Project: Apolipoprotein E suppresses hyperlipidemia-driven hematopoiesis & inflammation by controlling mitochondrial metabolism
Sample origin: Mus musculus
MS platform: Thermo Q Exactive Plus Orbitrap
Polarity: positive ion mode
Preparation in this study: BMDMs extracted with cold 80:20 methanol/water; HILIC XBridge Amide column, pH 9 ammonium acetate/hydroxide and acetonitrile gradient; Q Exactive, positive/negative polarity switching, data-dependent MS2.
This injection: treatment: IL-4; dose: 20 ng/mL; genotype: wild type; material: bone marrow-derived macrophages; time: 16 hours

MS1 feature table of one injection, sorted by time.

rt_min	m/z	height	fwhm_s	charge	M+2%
2.98	412.379	1.3e5	7	-	-
3.00	386.327	1.8e6	10	1	-
3.00	723.660	1.6e6	8	1	-
3.00	173.133	1.6e6	7	-	-
3.00	209.178	1.6e6	10	-	-
3.00	314.269	1.5e6	10	1	-
3.00	208.170	1.4e6	10	-	-
3.00	198.185	1.4e6	10	-	-
3.00	366.373	1.3e6	10	-	-
3.00	673.659	1.2e6	8	1	-
3.00	191.143	1.2e6	10	-	-
3.00	408.308	1.1e6	8	-	-
3.00	297.242	9.3e5	10	-	-
3.00	163.148	8.5e5	10	-	-
3.00	323.294	8.2e5	10	-	-
3.00	342.300	7.8e5	12	-	-
3.00	328.285	7.3e5	8	-	-
3.00	444.380	7.3e5	10	-	-
3.00	457.304	7.0e5	10	-	-
3.00	311.258	6.2e5	8	-	-
3.00	254.212	6.2e5	8	-	-
3.00	502.317	6.0e5	13	-	-
3.00	256.227	6.0e5	15	-	-
3.00	413.230	5.2e5	8	-	-
3.00	343.154	5.0e5	8	-	-
3.00	181.159	4.8e5	8	-	-
3.00	430.243	4.7e5	10	-	-
3.00	163.075	4.6e5	10	-	-
3.00	211.169	4.5e5	10	-	-
3.00	504.321	4.4e5	7	-	-
3.00	419.283	4.4e5	8	-	-
3.00	340.358	4.4e5	8	-	-
3.00	75.074	4.2e5	7	-	-
3.00	183.138	4.0e5	13	-	-
3.00	374.290	3.8e5	15	-	-
3.00	360.274	3.7e5	13	-	-
3.00	95.086	3.3e5	13	-	-
3.00	416.300	3.2e5	7	-	-
3.00	199.193	3.2e5	7	-	-
3.00	193.159	3.1e5	7	-	-
3.00	400.305	2.9e5	7	-	-
3.00	123.117	2.8e5	17	-	-
3.00	245.175	2.4e5	7	-	-
3.00	349.201	2.4e5	7	-	-
3.00	329.154	2.3e5	7	-	-
3.00	372.274	2.2e5	8	-	-
3.00	402.285	2.1e5	12	-	-
3.00	171.174	2.1e5	8	-	-
3.00	109.101	1.9e5	13	-	-
3.00	404.300	1.8e5	7	-	-
3.03	300.253	1.5e6	10	-	-
3.03	421.233	1.4e6	8	-	-
3.03	437.207	1.4e6	8	1	-
3.03	316.248	1.2e6	12	-	-
3.03	283.227	1.1e6	12	-	-
3.03	374.303	1.1e6	8	-	-
3.03	269.100	1.1e6	10	-	-
3.03	438.285	9.3e5	8	-	-
3.03	410.374	8.6e5	7	-	-
3.03	334.311	8.3e5	10	-	-
3.03	409.281	7.7e5	10	-	-
3.03	364.342	7.5e5	8	-	-
3.03	307.167	6.8e5	8	-	-
3.03	390.276	6.6e5	7	-	-
3.03	368.316	6.4e5	12	-	-
3.03	282.279	6.3e5	10	-	-
3.03	446.230	5.1e5	7	-	-
3.03	113.096	4.8e5	15	-	-
3.03	355.284	4.1e5	8	-	-
3.03	418.316	4.1e5	12	-	-
3.03	421.317	3.7e5	8	-	-
3.03	329.268	3.7e5	12	-	-
3.03	346.259	3.6e5	13	-	-
3.03	346.274	3.6e5	8	-	-
3.03	356.279	3.5e5	8	-	-
3.03	372.311	3.3e5	12	-	-
3.03	149.133	3.3e5	12	-	-
3.03	358.258	3.2e5	10	-	-
3.03	346.295	3.2e5	10	-	-
3.03	392.254	3.1e5	8	-	-
3.03	370.295	2.9e5	8	-	-
3.03	125.096	2.8e5	13	-	-
3.03	548.345	2.7e5	8	-	-
3.03	384.311	2.4e5	8	-	-
3.03	227.212	2.0e5	7	-	-
3.03	313.274	1.9e5	10	-	-
3.06	452.394	1.7e6	8	-	-
3.06	350.326	1.7e6	10	-	-
3.06	401.341	1.2e6	10	1	-
3.06	408.368	1.1e6	8	-	-
3.06	328.248	1.1e6	10	-	-
3.06	457.350	9.7e5	8	-	-
3.06	326.306	7.5e5	8	-	-
3.06	751.510	7.3e5	7	1	-
3.06	291.193	6.4e5	8	-	-
3.06	473.324	6.4e5	8	-	-
3.06	251.201	6.2e5	10	-	-
3.06	318.242	6.1e5	10	-	-
3.06	293.151	6.0e5	8	-	-
3.06	237.185	5.6e5	12	-	-
3.06	98.320	5.4e5	10	-	-
3.06	350.306	5.3e5	12	-	-
3.06	330.227	4.8e5	8	-	-
3.06	399.325	4.7e5	7	-	-
3.06	281.248	4.3e5	12	-	-
3.06	399.309	4.2e5	7	-	-
3.06	510.436	4.1e5	7	-	-
3.06	301.237	4.0e5	10	-	-
3.06	185.154	4.0e5	13	-	-
3.06	412.390	4.0e5	7	-	-
3.06	460.271	3.8e5	7	-	-
3.06	277.178	3.7e5	10	-	-
3.06	366.300	3.7e5	8	-	-
3.06	381.315	3.5e5	8	-	-
3.06	316.285	3.4e5	8	-	-
3.06	429.297	3.3e5	8	-	-
3.06	423.274	3.2e5	12	-	-
3.06	356.353	2.8e5	13	-	-
3.06	474.308	2.7e5	12	-	-
3.06	342.264	2.7e5	8	-	-
3.06	809.564	2.3e5	7	-	-
3.06	137.133	2.2e5	8	-	-
3.06	167.143	2.1e5	12	-	-
3.06	135.117	1.9e5	34	-	-
3.06	129.091	1.8e5	13	-	-
3.09	241.180	1.6e6	10	-	-
3.09	561.376	1.6e6	7	1	-
3.09	336.311	1.6e6	8	1	-
3.09	438.379	1.4e6	8	1	-
3.09	394.353	1.3e6	8	-	-
3.09	517.350	1.3e6	8	-	-
3.09	380.337	1.3e6	8	-	-
3.09	295.154	8.9e5	9	-	-
3.09	501.376	8.0e5	7	-	-
3.09	599.390	7.6e5	8	-	-
3.09	545.403	7.4e5	7	-	-
3.09	459.308	7.3e5	7	-	-
3.09	443.334	7.0e5	7	-	-
3.09	314.232	6.9e5	10	-	-
3.09	429.319	6.9e5	9	-	-
3.09	267.232	5.4e5	9	-	-
3.09	322.295	5.3e5	9	-	-
3.09	317.136	5.2e5	9	-	-
3.09	385.293	5.0e5	8	-	-
3.09	328.321	4.7e5	9	-	-
3.09	415.281	4.5e5	8	-	-
3.09	279.136	4.1e5	9	-	-
3.09	319.284	3.8e5	9	-	-
3.09	299.258	3.7e5	10	-	-
3.09	311.221	3.7e5	12	-	-
3.09	448.255	3.3e5	8	-	-
3.09	298.238	3.0e5	9	-	-
3.09	300.199	2.9e5	7	-	-
3.09	284.222	2.9e5	12	-	-
3.09	318.191	2.8e5	7	-	-
3.09	169.122	2.7e5	13	-	-
3.09	279.232	2.4e5	10	-	-
3.11	453.167	1.7e6	7	-	-
3.11	329.230	1.6e6	7	-	-
3.11	285.206	1.6e6	7	-	-
3.11	482.405	1.5e6	7	-	-
3.11	308.280	1.4e6	9	-	-
3.11	286.201	1.3e6	7	-	-
3.11	227.164	1.1e6	12	-	-
3.11	338.254	1.1e6	7	-	-
3.11	306.264	1.0e6	5	-	-
3.11	416.212	1.0e6	12	1	-
3.11	230.175	9.9e5	7	-	-
3.11	298.274	9.6e5	9	-	-
3.11	253.216	9.0e5	9	-	-
3.11	503.335	8.7e5	7	-	-
3.11	213.149	8.0e5	5	-	-
3.11	445.292	7.6e5	7	-	-
3.11	294.155	7.6e5	7	-	-
3.11	320.280	7.5e5	7	-	-
3.11	277.144	7.2e5	9	-	-
3.11	352.306	7.1e5	7	-	-
3.11	332.279	7.1e5	7	-	-
3.11	294.243	6.9e5	7	-	-
3.11	277.128	6.7e5	7	-	-
3.11	280.264	6.4e5	9	-	-
3.11	372.347	6.2e5	9	-	-
3.11	370.331	5.9e5	12	-	-
3.11	302.196	5.8e5	9	-	-
3.11	303.253	5.6e5	7	-	-
3.11	360.238	5.6e5	10	-	-
3.11	271.227	5.4e5	9	-	-
3.11	333.110	5.3e5	9	-	-
3.11	313.237	5.3e5	10	-	-
3.11	283.191	5.1e5	9	-	-
3.11	376.234	5.0e5	10	-	-
3.11	239.201	4.7e5	7	-	-
3.11	315.084	4.5e5	7	-	-
3.11	321.146	4.5e5	7	-	-
3.11	308.207	4.4e5	5	-	-
3.11	300.290	4.3e5	7	-	-
3.11	299.222	4.0e5	12	-	-
3.11	343.210	4.0e5	7	-	-
3.11	223.169	3.9e5	9	-	-
3.11	267.196	3.9e5	12	-	-
3.11	321.279	3.8e5	10	-	-
3.11	329.209	3.8e5	7	-	-
3.11	305.269	3.7e5	12	-	-
3.11	344.243	3.6e5	19	-	-
3.11	318.264	3.6e5	7	-	-
3.11	321.227	3.5e5	5	-	-
3.11	285.242	3.5e5	9	-	-
3.11	506.296	3.4e5	7	-	-
3.11	327.253	3.3e5	12	-	-
3.11	281.211	3.3e5	10	-	-
3.11	295.226	3.2e5	10	-	-
3.11	297.206	3.0e5	7	-	-
3.11	352.160	2.9e5	7	-	-
3.11	171.138	2.8e5	17	-	-
3.11	310.237	2.6e5	11	-	-
3.11	257.211	2.6e5	5	-	-
3.11	312.253	2.3e5	10	-	-
3.11	325.236	2.3e5	9	-	-
3.11	265.180	2.2e5	5	-	-
3.11	293.115	1.8e5	5	-	-
3.14	271.191	1.6e6	9	-	-
3.14	285.095	1.4e6	7	-	-
3.14	272.186	1.3e6	5	-	-
3.14	242.212	1.1e6	7	-	-
3.14	241.144	8.6e5	12	-	-
3.14	309.146	6.2e5	7	-	-
3.14	323.162	6.1e5	5	-	-
3.14	294.264	6.0e5	5	-	-
3.14	267.123	6.0e5	7	-	-
3.14	274.084	5.6e5	5	-	-
3.14	255.159	5.2e5	9	-	-
3.14	225.185	4.7e5	9	-	-
3.14	279.100	4.1e5	7	-	-
3.14	280.248	3.8e5	7	-	-
3.14	315.157	3.1e5	7	-	-
3.27	244.155	1.1e6	11	-	-
3.27	268.139	9.1e5	7	-	-
3.27	252.217	7.2e5	7	-	-
3.27	410.179	5.5e5	12	-	-
3.27	291.253	5.5e5	11	-	-
3.27	250.178	5.1e5	7	-	-
3.27	235.190	5.1e5	7	-	-
3.27	101.060	3.8e5	19	-	-
3.27	266.152	3.7e5	5	-	-
3.27	111.080	2.8e5	32	-	-
3.27	244.227	2.7e5	9	-	-
3.27	278.233	2.7e5	5	-	-
3.27	99.044	1.7e5	19	-	-
3.29	501.289	1.4e6	7	-	-
3.29	230.139	1.3e6	7	-	-
3.29	320.207	1.1e6	9	-	-
3.29	218.154	1.1e6	7	-	-
3.29	328.175	1.1e6	7	-	-
3.29	216.123	1.0e6	9	-	-
3.29	277.237	7.8e5	7	-	-
3.29	269.175	7.7e5	14	-	-
3.29	287.222	7.2e5	12	-	-
3.29	251.164	7.0e5	10	-	-
3.29	279.217	6.7e5	7	-	-
3.29	227.128	6.6e5	12	-	-
3.29	274.202	6.4e5	9	-	-
3.29	309.205	6.3e5	10	-	-
3.29	260.186	6.0e5	10	-	-
3.29	243.159	5.9e5	10	-	-
3.29	312.165	5.8e5	7	-	-
3.29	213.112	5.7e5	10	-	-
3.29	296.207	5.5e5	10	-	-
3.29	324.238	5.2e5	9	-	-
3.29	459.199	4.9e5	12	-	-
3.29	293.138	4.8e5	9	-	-
3.29	257.175	4.7e5	10	-	-
3.29	304.212	4.6e5	15	-	-
3.29	332.207	4.6e5	7	-	-
3.29	341.136	4.6e5	14	-	-
3.29	235.154	4.6e5	10	-	-
3.29	302.196	4.5e5	9	-	-
3.29	253.180	4.4e5	17	-	-
3.29	252.181	4.4e5	7	-	-
3.29	197.154	4.4e5	15	-	-
3.29	121.101	4.3e5	19	-	-
3.29	349.105	4.2e5	9	-	-
3.29	327.216	4.1e5	19	-	-
3.29	443.204	3.9e5	14	-	-
3.29	422.274	3.8e5	8	-	-
3.29	276.181	3.8e5	19	-	-
3.29	198.053	3.7e5	10	-	-
3.29	443.225	3.7e5	15	-	-
3.29	290.196	3.5e5	7	-	-
3.29	211.169	3.5e5	9	-	-
3.29	207.174	3.3e5	9	-	-
3.29	199.133	3.2e5	21	-	-
3.29	285.170	3.2e5	17	-	-
3.29	262.165	3.2e5	7	-	-
3.29	169.122	3.2e5	17	-	-
3.29	343.211	3.1e5	19	-	-
3.29	279.180	2.9e5	7	-	-
3.29	125.096	2.9e5	15	-	-
3.29	367.209	2.8e5	14	-	-
3.29	167.107	2.7e5	12	-	-
3.29	185.117	2.6e5	10	-	-
3.29	369.226	2.6e5	17	-	-
3.29	383.183	2.6e5	12	-	-
3.29	325.141	2.6e5	12	-	-
3.29	229.180	2.5e5	5	-	-
3.29	264.181	2.4e5	17	-	-
3.29	295.131	2.4e5	7	-	-
3.29	215.164	2.4e5	10	-	-
3.29	385.162	2.4e5	17	-	-
3.29	143.107	2.3e5	12	-	-
3.29	256.191	2.2e5	12	-	-
3.29	169.086	2.1e5	15	-	-
3.29	113.060	2.1e5	21	-	-
3.29	259.227	2.0e5	5	-	-
3.29	137.133	2.0e5	14	-	-
3.29	151.112	2.0e5	17	-	-
3.29	155.143	2.0e5	7	-	-
3.29	216.160	1.9e5	7	-	-
3.29	96.922	1.9e5	17	-	-
3.29	276.217	1.8e5	8	-	-
3.29	457.240	1.8e5	15	-	-
3.29	425.251	1.8e5	10	-	-
3.29	199.999	1.8e5	22	-	-
3.29	289.201	1.8e5	17	-	-
3.29	279.157	1.8e5	7	-	-
3.29	341.230	1.7e5	16	-	-
3.29	265.216	1.7e5	5	-	-
3.29	397.162	1.7e5	8	-	-
3.29	339.215	1.7e5	9	-	-
3.29	275.222	1.6e5	10	-	-
3.29	127.075	1.5e5	12	-	-
3.29	223.133	1.5e5	5	-	-
3.32	371.198	1.7e6	7	1	-
3.32	254.160	1.7e6	8	-	-
3.32	288.181	1.1e6	8	-	-
3.32	263.222	8.0e5	8	-	-
3.32	334.222	6.7e5	8	-	-
3.32	282.228	6.3e5	8	-	-
3.32	269.211	5.8e5	9	-	-
3.32	329.195	5.5e5	17	-	-
3.32	225.149	5.2e5	10	-	-
3.32	137.096	4.8e5	19	-	-
3.32	259.115	4.0e5	7	-	-
3.32	427.230	3.9e5	17	-	-
3.32	273.206	3.5e5	14	-	-
3.32	333.131	3.2e5	9	-	-
3.32	485.272	3.1e5	15	-	-
3.32	199.097	3.0e5	9	-	-
3.32	153.091	2.9e5	15	-	-
3.32	301.162	2.9e5	12	-	-
3.32	301.200	2.8e5	14	-	-
3.32	99.080	2.7e5	22	-	-
3.32	236.162	2.6e5	12	-	-
3.32	139.075	2.5e5	19	-	-
3.32	123.117	2.4e5	17	-	-
3.32	281.115	2.4e5	8	-	-
3.32	339.178	2.2e5	15	-	-
3.32	301.177	2.1e5	10	-	-
3.32	353.193	2.1e5	19	-	-
3.32	337.141	2.0e5	17	-	-
3.32	227.201	2.0e5	9	-	-
3.32	207.138	1.9e5	10	-	-
3.32	427.268	1.9e5	13	-	-
3.32	286.165	1.9e5	9	-	-
3.32	166.051	1.8e5	15	-	-
3.32	263.186	1.8e5	10	-	-
3.32	179.143	1.7e5	15	-	-
3.32	124.087	1.7e5	15	-	-
3.32	128.071	1.7e5	15	-	-
3.32	357.226	1.7e5	19	-	-
3.32	327.157	1.6e5	7	-	-
3.32	381.225	1.5e5	10	-	-
3.32	515.283	1.4e5	12	-	-
3.35	244.191	9.7e5	8	-	-
3.35	378.248	9.0e5	10	-	-
3.35	204.138	8.4e5	7	-	-
3.35	200.165	8.3e5	8	-	-
3.35	389.251	7.5e5	8	-	-
3.35	399.178	6.5e5	14	-	-
3.35	441.246	6.4e5	12	-	-
3.35	208.170	6.3e5	8	-	-
3.35	275.089	6.0e5	7	-	-
3.35	384.296	6.0e5	7	-	-
3.35	383.204	5.2e5	12	-	-
3.35	441.131	5.2e5	13	-	-
3.35	274.165	5.2e5	10	-	-
3.35	457.220	5.1e5	10	-	-
3.35	390.248	4.6e5	12	-	-
3.35	246.170	4.5e5	14	-	-
3.35	358.277	4.3e5	7	-	-
3.35	211.133	4.2e5	15	-	-
3.35	242.175	4.2e5	10	-	-
3.35	346.222	4.1e5	13	-	-
3.35	436.291	4.1e5	10	-	-
3.35	97.065	3.9e5	22	-	-
3.35	309.110	3.7e5	8	-	-
3.35	359.164	3.6e5	10	-	-
3.35	81.988	3.5e5	22	-	-
3.35	345.226	3.5e5	17	-	-
3.35	325.177	3.5e5	14	-	-
3.35	183.138	3.2e5	14	-	-
